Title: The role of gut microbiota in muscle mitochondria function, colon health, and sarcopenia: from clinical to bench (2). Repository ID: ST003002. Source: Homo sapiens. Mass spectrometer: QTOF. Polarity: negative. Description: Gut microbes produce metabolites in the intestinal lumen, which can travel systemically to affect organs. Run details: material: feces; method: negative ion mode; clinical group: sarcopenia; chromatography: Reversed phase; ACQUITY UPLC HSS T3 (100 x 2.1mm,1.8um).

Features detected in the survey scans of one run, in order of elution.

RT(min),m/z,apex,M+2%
3.20,184.884,4.4e2,-
3.20,165.020,4.3e2,-
3.20,192.958,8.4e2,-
3.20,232.975,2.9e2,-
3.21,287.104,3.1e2,-
3.22,185.082,3.1e2,-
3.24,313.071,5.0e2,-
3.24,268.953,2.6e2,-
3.25,348.165,1.1e3,-
3.25,448.009,8.8e2,-
3.25,323.144,7.5e2,-
3.25,410.035,6.6e2,-
3.25,412.031,4.5e2,-
3.25,378.917,4.7e2,-
3.25,291.988,4.1e2,-
3.25,210.900,2.9e2,-
3.26,327.052,6.5e2,-
3.27,203.092,3.8e2,-
3.28,137.061,6.0e2,-
3.28,194.956,3.3e2,-
3.29,330.203,8.8e2,-
3.29,243.082,7.1e2,-
3.29,357.214,6.2e2,-
3.29,231.123,5.5e2,-
3.29,371.229,4.3e2,-
3.30,215.092,4.4e2,-
3.30,135.046,4.4e2,-
3.30,217.108,1.0e3,-
3.30,185.875,2.7e2,-
3.31,245.895,4.1e2,-
3.32,243.087,6.4e2,-
3.32,300.193,6.0e2,-
3.32,254.948,3.9e2,-
3.34,137.025,1.2e3,-
3.35,159.066,1.1e3,-
3.35,222.077,8.1e2,-
3.35,109.030,6.1e2,-
3.35,208.999,4.3e2,-
3.36,315.875,1.0e3,-
3.36,106.043,7.5e2,-
3.36,233.043,6.7e2,-
3.36,337.923,5.3e2,-
3.36,236.018,5.3e2,-
3.36,111.046,5.1e2,-
3.36,309.028,4.0e2,-
3.36,371.892,3.2e2,-
3.37,335.925,8.9e2,-
3.37,377.135,6.8e2,-
3.37,277.155,6.7e2,-
3.37,317.139,3.5e2,-
3.38,514.891,2.7e2,-
3.39,221.046,6.4e2,-
3.39,115.041,3.4e2,-
3.39,258.819,2.4e2,-
3.40,362.145,6.9e2,-
3.40,199.097,6.5e2,-
3.40,203.129,5.8e2,-
3.40,335.125,5.6e2,-
3.40,129.056,3.2e2,-
3.40,430.983,1.1e3,-
3.40,455.027,6.9e2,-
3.40,434.976,6.4e2,-
3.40,172.098,6.3e2,-
3.40,461.994,5.9e2,-
3.40,397.003,4.9e2,-
3.40,395.006,4.8e2,-
3.41,372.213,8.8e2,-
3.41,585.324,6.9e2,-
3.43,300.193,4.1e2,-
3.43,194.956,3.3e2,-
3.44,131.071,4.6e2,-
3.44,201.025,3.2e2,-
3.45,331.118,9.2e2,-
3.45,261.133,3.9e2,-
3.45,173.081,3.2e2,-
3.45,254.949,3.3e2,-
3.45,1036.992,2.5e2,-
3.46,384.934,3.8e2,-
3.48,159.102,3.5e2,-
3.49,197.903,5.8e2,-
3.49,505.209,4.0e2,-
3.50,832.913,4.9e2,-
3.50,185.876,3.5e2,-
3.50,127.077,8.1e2,-
3.50,315.086,5.9e2,-
3.50,544.243,5.2e2,-
3.51,313.072,9.0e2,-
3.51,220.846,4.4e2,-
3.51,181.050,3.1e2,-
3.51,129.056,2.8e2,-
3.52,269.081,5.7e2,-
3.53,586.357,4.3e2,-
3.53,358.197,3.4e2,-
3.53,355.187,3.4e2,-
3.54,559.339,4.1e2,-
3.55,171.066,6.7e2,-
3.55,583.384,6.7e2,-
3.55,285.098,3.9e2,-
3.55,345.062,3.8e2,-
3.56,385.954,1.1e3,-
